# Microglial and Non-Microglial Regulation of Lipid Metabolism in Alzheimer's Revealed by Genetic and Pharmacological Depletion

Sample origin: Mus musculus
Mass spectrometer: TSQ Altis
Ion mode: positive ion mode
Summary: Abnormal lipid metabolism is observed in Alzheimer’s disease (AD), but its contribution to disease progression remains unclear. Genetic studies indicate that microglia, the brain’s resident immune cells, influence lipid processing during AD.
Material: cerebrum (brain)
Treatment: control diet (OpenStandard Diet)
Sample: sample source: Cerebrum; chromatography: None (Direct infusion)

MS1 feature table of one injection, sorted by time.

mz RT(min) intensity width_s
625.6 0.07 3.8e5 7
905.2 0.07 1.2e5 6
904.7 0.10 6.4e5 6
906.0 0.10 3.7e5 5
937.5 0.10 2.5e5 14
918.9 0.10 2.1e5 5
553.1 0.13 3.4e5 6
728.8 0.13 3.2e5 12
962.0 0.13 2.8e5 12
987.9 0.13 2.4e5 6
869.8 0.15 6.6e5 8
861.0 0.15 3.0e5 7
688.7 0.17 3.7e5 45
611.1 0.17 3.6e5 7
827.3 0.17 3.2e5 9
605.8 0.17 2.9e5 6
554.1 0.17 2.5e5 6
874.0 0.17 2.5e5 7
979.8 0.17 2.2e5 6
940.3 0.17 2.0e5 12
666.7 0.17 2.0e5 7
873.1 0.17 1.9e5 6
663.5 0.18 5.0e5 10
944.4 0.18 3.7e5 7
942.4 0.18 2.9e5 4
852.1 0.18 2.6e5 12
891.6 0.18 2.4e5 30
923.3 0.18 2.4e5 13
856.8 0.20 3.8e5 8
714.0 0.20 3.0e5 14
589.9 0.20 2.9e5 12
861.9 0.20 2.6e5 12
875.2 0.20 2.4e5 32
952.5 0.20 2.3e5 21
879.3 0.20 2.2e5 11
950.2 0.20 2.1e5 5
960.2 0.20 1.7e5 7
998.3 0.20 1.5e5 7
525.0 0.22 4.7e5 9
559.5 0.22 3.9e5 28
